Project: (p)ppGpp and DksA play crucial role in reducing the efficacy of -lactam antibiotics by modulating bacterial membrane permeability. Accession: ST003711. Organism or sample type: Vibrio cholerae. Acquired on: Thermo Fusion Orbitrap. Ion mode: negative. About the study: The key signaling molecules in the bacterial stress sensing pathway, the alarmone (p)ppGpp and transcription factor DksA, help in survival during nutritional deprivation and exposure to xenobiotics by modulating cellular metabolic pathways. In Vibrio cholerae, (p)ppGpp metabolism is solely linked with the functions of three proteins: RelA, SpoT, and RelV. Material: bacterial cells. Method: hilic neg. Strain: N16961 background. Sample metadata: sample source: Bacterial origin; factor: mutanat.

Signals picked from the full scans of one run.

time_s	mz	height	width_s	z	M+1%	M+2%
155	518.656	1.6e4	60	-	-	-
155	929.009	1.5e4	55	-	-	-
155	623.331	1.5e4	50	-	-	-
155	763.341	1.4e4	44	-	-	-
155	979.016	1.3e4	27	-	-	-
155	783.505	1.0e4	16	-	-	-
155	702.975	1.0e4	21	-	-	-
155	152.012	7.4e3	9	-	-	-
157	496.994	3.4e4	50	-	-	-
157	490.490	3.3e4	50	-	-	-
157	731.334	2.6e4	59	-	-	-
157	353.988	2.1e4	25	-	-	-
157	588.661	2.1e4	57	-	-	-
157	931.261	1.8e4	46	-	-	-
157	943.265	1.7e4	48	-	-	-
157	426.323	1.6e4	52	-	-	-
157	946.259	1.6e4	37	-	-	-
157	876.005	1.6e4	60	-	-	-
157	834.512	1.4e4	43	-	-	-
157	804.668	1.3e4	55	-	-	-
157	144.992	1.3e4	28	-	-	-
157	850.757	1.3e4	16	-	-	-
157	385.482	1.2e4	23	-	-	-
157	194.989	1.1e4	21	-	-	-
157	243.062	8.6e3	14	-	-	-
157	92.025	8.5e3	14	-	-	-
159	218.941	5.4e4	52	-	-	-
159	979.349	5.2e4	53	-	-	-
159	551.994	4.7e4	52	-	-	-
159	782.341	2.8e4	48	-	-	-
159	641.664	2.6e4	57	-	-	-
159	291.210	2.4e4	36	-	-	-
159	604.997	1.7e4	57	-	-	-
159	930.263	1.6e4	43	-	-	-
159	836.259	1.6e4	44	2	136	-
159	502.319	1.4e4	16	-	-	-
159	769.332	1.3e4	16	-	-	-
159	945.345	1.2e4	16	-	-	-
159	589.992	1.1e4	12	-	-	-
159	380.489	9.9e3	20	-	-	-
159	904.760	9.7e3	12	-	-	-
159	326.487	9.2e3	23	-	-	-
159	782.008	9.0e3	12	-	-	-
161	83.025	3.1e4	149	-	-	-
161	553.991	2.8e4	43	-	-	-
161	551.328	2.6e4	53	-	-	-
161	488.493	2.4e4	52	-	-	-
161	586.663	2.0e4	39	-	-	-
161	800.674	2.0e4	57	-	-	-
161	764.007	1.8e4	52	-	-	-
161	818.342	1.7e4	37	-	-	-
161	892.508	1.4e4	53	-	-	-
161	408.655	1.3e4	14	-	-	-
161	656.669	1.3e4	64	-	-	-
161	835.677	1.3e4	50	-	-	-
161	215.010	1.3e4	44	-	-	-
161	215.129	1.3e4	25	-	-	-
161	981.679	1.1e4	11	-	-	-
161	425.657	1.0e4	9	-	-	-
161	505.302	9.4e3	11	-	-	-
162	173.082	4.4e4	37	-	-	-
162	640.333	2.5e4	57	-	-	-
162	550.663	1.9e4	59	-	-	-
162	877.759	1.7e4	48	-	-	-
162	836.342	1.6e4	59	-	-	-
162	289.194	1.6e4	34	-	-	-
162	244.986	1.4e4	23	-	-	-
162	459.994	8.6e3	14	-	-	-
162	947.751	8.4e3	11	-	-	-
164	517.990	4.1e4	53	-	-	-
164	982.011	3.5e4	55	-	-	-
164	516.658	3.0e4	52	-	-	-
164	130.051	2.6e4	44	-	-	-
164	842.001	2.0e4	50	-	-	-
164	438.485	1.8e4	59	-	-	-
164	696.332	1.6e4	44	-	-	-
164	277.478	1.4e4	57	-	-	-
164	214.908	1.3e4	69	-	-	-
164	597.495	1.0e4	27	-	-	-
164	608.326	1.0e4	16	-	-	-
166	146.867	3.3e4	16	-	-	-
166	695.666	2.0e4	52	-	-	-
166	800.008	1.9e4	57	-	-	-
166	163.040	1.3e4	44	-	-	-
166	749.667	1.3e4	46	-	-	-
166	305.189	9.9e3	23	-	-	-
166	218.903	8.8e3	9	-	-	-
166	68.996	8.6e3	14	-	-	-
168	159.066	4.8e4	37	-	-	-
168	112.999	3.4e4	44	-	-	-
168	143.035	1.6e4	43	-	-	-
168	110.985	1.4e4	28	-	-	-
169	129.019	5.4e4	37	-	-	-
169	229.156	5.4e4	7	-	-	-
169	144.030	5.0e4	7	-	-	-
169	115.004	4.7e4	28	-	-	-
169	144.066	3.5e4	44	-	-	-
169	190.018	3.2e4	7	-	-	-
169	158.939	2.6e4	12	-	-	-
169	128.892	2.6e4	16	-	-	-
169	147.030	2.0e4	28	-	-	-
169	72.993	1.8e4	36	-	-	-
169	127.040	1.5e4	18	-	-	-
169	117.039	9.7e3	30	-	-	-
169	192.067	8.6e3	28	-	-	-
169	112.015	8.1e3	21	-	-	-
171	143.071	5.4e4	78	-	-	-
171	125.001	4.8e4	9	-	-	-
171	166.835	3.6e4	14	-	-	-
171	103.040	3.5e4	11	-	-	-
171	130.889	2.7e4	16	-	-	-
171	188.056	2.3e4	7	-	-	-
171	300.193	2.1e4	14	-	-	-
171	186.077	1.9e4	12	-	-	-
171	145.087	1.8e4	83	-	-	-
171	131.071	1.8e4	73	-	-	-
171	172.061	1.8e4	18	-	-	-
171	336.170	1.8e4	7	-	-	-
171	127.015	1.6e4	20	-	-	-
171	468.237	1.5e4	9	-	-	-
171	156.030	1.5e4	27	-	-	-
171	112.040	1.5e4	14	-	-	-
171	261.055	1.2e4	9	-	-	-
171	148.864	1.2e4	11	-	-	-
171	156.067	1.2e4	51	-	-	-
171	173.118	1.0e4	27	-	-	-
171	199.098	9.2e3	62	-	-	-
171	123.020	8.7e3	12	-	-	-
171	158.046	8.2e3	21	-	-	-
171	136.863	8.1e3	14	-	-	-
171	110.025	7.7e3	55	-	-	-
173	269.212	4.9e4	74	1	19	-
173	115.040	4.9e4	87	-	-	-
173	454.111	4.6e4	7	-	-	-
173	130.014	4.3e4	5	-	-	-
173	112.897	4.3e4	99	-	-	-
173	221.012	4.3e4	7	-	-	-
173	186.828	3.7e4	28	-	-	-
173	82.954	3.6e4	18	-	-	-
173	146.046	3.4e4	9	-	-	-
173	137.024	2.6e4	48	-	-	-
173	304.063	2.6e4	7	-	-	-
173	185.118	2.3e4	78	-	-	-
173	366.180	1.9e4	9	-	-	-
173	159.103	1.7e4	44	-	-	-
173	199.134	1.7e4	44	-	-	-
173	185.022	1.7e4	16	-	-	-
173	171.077	1.7e4	20	-	-	-
173	137.892	1.6e4	51	-	-	-
173	185.082	1.5e4	48	-	-	-
173	157.051	1.4e4	43	-	-	-
173	202.960	1.4e4	32	-	-	-
173	159.845	1.4e4	11	-	-	-
173	94.965	1.2e4	25	-	-	-
173	161.842	1.2e4	18	-	-	-
173	84.951	1.2e4	12	-	-	-
173	164.058	1.1e4	7	-	-	-
173	100.004	1.0e4	14	-	-	-
173	127.076	9.9e3	82	-	-	-
173	267.197	9.8e3	18	-	-	-
173	213.150	9.0e3	76	-	-	-
173	271.228	7.9e3	43	-	-	-
173	169.087	7.5e3	90	-	-	-
173	114.056	6.4e3	43	-	-	-
175	157.087	4.9e4	113	1	11	-
175	135.895	4.5e4	50	-	-	-
175	166.835	4.2e4	11	-	-	-
175	215.140	4.2e4	9	-	-	-
175	330.204	4.1e4	11	-	-	-
175	164.838	3.8e4	9	-	-	-
175	222.968	3.4e4	32	-	-	-
175	166.836	3.2e4	7	-	-	-
175	297.153	3.1e4	124	-	-	-
175	231.045	2.9e4	7	-	-	-
175	194.906	2.5e4	7	-	-	-
175	166.984	2.5e4	43	-	-	-
175	208.935	2.5e4	9	-	-	-
175	243.968	2.4e4	7	-	-	-
175	149.061	2.3e4	85	-	-	-
175	115.921	2.2e4	9	-	-	-
175	329.153	2.2e4	105	-	-	-
175	251.079	1.8e4	7	-	-	-
175	168.832	1.7e4	12	-	-	-
175	338.689	1.4e4	39	-	-	-
175	294.179	1.3e4	9	-	-	-
175	185.057	1.2e4	7	-	-	-
175	148.009	1.2e4	25	-	-	-
175	241.181	1.1e4	14	-	-	-
175	155.911	1.1e4	37	-	-	-
175	221.971	1.0e4	37	-	-	-
175	219.045	9.6e3	16	-	-	-
175	324.151	8.7e3	11	-	-	-
175	332.059	8.2e3	28	-	-	-
175	164.035	8.1e3	30	-	-	-
175	192.959	7.2e3	7	-	-	-
177	286.177	4.2e4	12	-	-	-
177	132.012	3.9e4	12	-	-	-
177	91.004	3.6e4	14	-	-	-
177	200.056	3.1e4	7	-	-	-
177	390.656	3.1e4	55	-	-	-
177	736.410	3.1e4	32	1	43	-
177	240.793	2.8e4	103	-	-	-
177	262.759	2.4e4	46	-	-	-
177	232.119	2.4e4	11	-	-	-
177	171.947	2.3e4	9	-	-	-
177	132.900	2.3e4	35	-	-	-
177	322.154	2.2e4	11	-	-	-
177	168.857	2.0e4	28	-	-	-
177	96.922	2.0e4	41	-	-	-
177	162.957	1.4e4	11	-	-	-
177	165.077	1.4e4	11	-	-	-
177	412.622	1.3e4	44	-	-	-
177	99.926	1.3e4	112	-	-	-
177	128.999	1.3e4	37	-	-	-
177	118.918	1.2e4	105	-	-	-
177	702.360	1.2e4	28	-	-	-
177	489.661	1.1e4	48	-	-	-
177	130.996	1.0e4	30	-	-	-
177	156.043	1.0e4	35	-	-	-
177	487.664	1.0e4	41	-	-	-
177	136.893	8.9e3	67	-	-	-
177	812.340	8.8e3	25	-	-	-
177	350.172	8.7e3	12	-	-	-
177	201.054	8.7e3	12	-	-	-
177	491.659	7.7e3	39	-	-	-
177	263.869	7.3e3	37	-	-	-
177	715.512	7.2e3	50	-	-	-
177	163.061	6.9e3	16	-	-	-
178	336.692	4.8e4	55	-	-	-
178	155.035	2.7e4	7	-	-	-
178	478.565	1.8e4	41	-	-	-
178	686.473	1.8e4	67	-	-	-
178	708.352	1.7e4	28	-	-	-
178	151.040	8.4e3	35	-	-	-
178	301.239	5.8e3	18	-	-	-
180	265.148	5.4e4	11	-	-	-
180	484.557	4.1e4	44	-	-	-
180	180.041	3.0e4	7	-	-	-
180	558.489	2.8e4	43	-	-	-
180	706.355	2.1e4	34	-	-	-
180	213.088	2.1e4	7	-	-	-
180	542.515	2.1e4	46	-	-	-
180	673.965	2.0e4	82	2	63	-
180	312.172	1.9e4	30	-	-	-
180	538.521	1.9e4	48	-	-	-
180	420.251	1.4e4	23	-	-	-
180	782.284	8.6e3	23	-	-	-
180	886.272	8.5e3	28	-	-	-
180	401.241	8.4e3	7	-	-	-
180	183.103	8.3e3	121	-	-	-
180	115.015	6.8e3	20	-	-	-
180	111.009	6.7e3	76	-	-	-
180	223.029	6.4e3	44	-	-	-
182	480.562	4.9e4	44	-	-	-
182	318.720	4.6e4	103	-	-	-
182	410.624	4.0e4	32	-	-	-
182	316.188	3.7e4	11	-	-	-
182	242.790	3.7e4	103	-	-	-
182	151.026	3.0e4	20	-	-	-
182	201.088	2.5e4	11	-	-	-
182	464.588	2.4e4	48	-	-	-
182	357.215	2.3e4	11	-	-	-
182	320.717	2.2e4	51	-	-	-
182	560.487	2.0e4	35	-	-	-
182	166.860	2.0e4	43	-	-	-
182	630.425	1.9e4	35	-	-	-
182	394.650	1.6e4	46	-	-	-
182	135.971	1.5e4	108	-	-	-
182	293.066	1.5e4	27	-	-	-
182	117.929	1.4e4	103	-	-	-
182	300.749	1.4e4	59	-	-	-
182	113.061	1.3e4	60	-	-	-
182	326.209	1.3e4	9	-	-	-
182	674.407	1.1e4	43	-	-	-
182	390.204	1.0e4	7	-	-	-
182	470.580	9.7e3	57	-	-	-
182	331.150	9.6e3	59	-	-	-
182	764.313	9.6e3	32	-	-	-
182	376.679	9.2e3	44	-	-	-
182	766.310	8.9e3	37	-	-	-
182	884.275	8.5e3	23	-	-	-
182	155.071	7.2e3	71	-	-	-
182	762.316	7.1e3	20	-	-	-
182	130.059	5.4e3	12	-	-	-
182	138.971	5.3e3	18	-	-	-
182	960.204	5.2e3	12	-	-	-
184	392.653	2.8e4	51	-	-	-
184	540.518	2.4e4	51	-	-	-
184	199.038	1.9e4	7	-	-	-
184	687.478	1.6e4	48	-	-	-
184	710.349	9.5e3	44	-	-	-
184	111.039	8.6e3	18	-	-	-
184	374.682	8.3e3	51	-	-	-
184	387.225	7.6e3	7	-	-	-
184	970.137	7.4e3	37	-	-	-
184	231.099	7.0e3	7	-	-	-
184	298.157	6.8e3	16	-	-	-
184	226.816	5.7e3	46	-	-	-
185	302.172	5.2e4	7	-	-	-
185	338.156	4.8e4	7	-	-	-
185	719.488	4.1e4	11	1	45	-
185	281.099	4.0e4	7	-	-	-
185	434.266	2.7e4	39	-	-	-
185	745.503	2.2e4	11	-	-	-
185	616.448	1.6e4	41	-	-	-
185	717.471	1.1e4	27	-	-	-
185	144.030	1.0e4	20	-	-	-
185	375.131	8.3e3	18	-	-	-
185	167.837	5.6e3	23	-	-	-
187	362.084	4.3e4	12	-	-	-
187	556.492	3.2e4	37	-	-	-
187	139.015	3.1e4	7	-	-	-
187	468.583	2.2e4	50	-	-	-
187	236.057	1.7e4	11	-	-	-
187	692.378	1.3e4	41	-	-	-
187	634.420	1.3e4	41	-	-	-
187	308.138	7.7e3	9	-	-	-
187	600.474	7.6e3	39	-	-	-
187	126.019	6.7e3	9	-	-	-
187	488.551	5.7e3	32	-	-	-
187	327.181	5.6e3	16	-	-	-
189	476.143	4.0e4	12	1	22	-
189	146.013	3.6e4	23	-	-	-
189	201.113	3.5e4	11	-	-	-
189	704.357	1.9e4	28	-	-	-
189	614.451	1.9e4	32	-	-	-
189	272.162	1.2e4	12	-	-	-
189	213.186	1.1e4	110	-	-	-
189	225.186	1.0e4	117	-	-	-
189	618.445	1.0e4	37	-	-	-
189	990.106	1.0e4	30	-	-	-
189	676.404	8.5e3	39	-	-	-
189	396.647	6.0e3	37	-	-	-
189	382.886	6.0e3	12	-	-	-
189	78.919	5.4e3	23	-	-	-
191	632.422	2.0e4	41	-	-	-
191	121.944	1.7e4	99	-	-	-
191	388.658	1.5e4	46	-	-	-
191	628.427	1.4e4	37	-	-	-
191	444.247	1.2e4	7	-	-	-
191	141.092	9.8e3	131	-	-	-
191	450.612	9.8e3	50	-	-	-
191	307.094	9.7e3	7	-	-	-
191	524.544	8.9e3	39	-	-	-
191	694.375	8.2e3	55	-	-	-
191	636.416	7.9e3	27	-	-	-
191	522.547	7.8e3	30	-	-	-
191	620.442	7.3e3	12	-	-	-
191	992.103	6.8e3	43	-	-	-
191	536.524	6.2e3	39	-	-	-
191	85.004	6.1e3	50	-	-	-
193	314.726	3.7e4	105	-	-	-
193	404.632	2.6e4	57	-	-	-
193	244.787	2.0e4	101	-	-	-
193	171.066	1.7e4	71	-	-	-
193	688.383	1.7e4	55	-	-	-
193	297.244	1.5e4	195	-	-	-
193	988.108	1.2e4	32	-	-	-
193	159.005	1.1e4	23	-	-	-
193	332.183	7.1e3	11	-	-	-
193	295.063	6.3e3	7	-	-	-
194	176.056	2.5e4	11	-	-	-
194	690.381	2.0e4	46	-	-	-
194	269.249	1.8e4	151	-	-	-
194	486.554	1.8e4	39	-	-	-
194	780.287	1.0e4	32	-	-	-
194	552.498	9.7e3	43	-	-	-
194	114.934	8.4e3	59	-	-	-
194	124.040	7.9e3	66	-	-	-
194	322.715	5.5e3	28	-	-	-
194	151.061	5.5e3	34	-	-	-
194	85.999	4.9e3	11	-	-	-
194	224.819	4.4e3	18	-	-	-
196	119.947	4.4e4	78	-	-	-
196	199.170	3.9e4	162	-	-	-
196	466.585	2.9e4	44	-	-	-
196	554.495	2.3e4	44	-	-	-
196	200.056	1.7e4	12	-	-	-
196	612.454	1.4e4	37	-	-	-
196	699.480	1.1e4	50	-	-	-
196	268.071	1.1e4	32	-	-	-
196	544.513	1.1e4	43	-	-	-
196	686.386	1.1e4	46	-	-	-
196	302.746	1.0e4	99	-	-	-
196	462.591	9.9e3	41	-	-	-
196	526.541	8.0e3	39	-	-	-
196	778.290	7.8e3	23	-	-	-
196	192.959	7.3e3	37	-	-	-
196	157.908	7.2e3	34	-	-	-
196	974.132	7.2e3	37	-	-	-
196	108.021	6.8e3	28	-	-	-
196	294.732	6.7e3	16	-	-	-
196	715.454	5.7e3	18	-	-	-
196	415.729	5.1e3	21	-	-	-
196	118.927	4.8e3	14	-	-	-
198	330.069	3.3e4	28	-	-	-
198	348.054	2.0e4	41	-	-	-
198	191.108	1.6e4	149	-	-	-
198	660.958	1.2e4	80	-	-	-
198	378.980	8.9e3	27	-	-	-
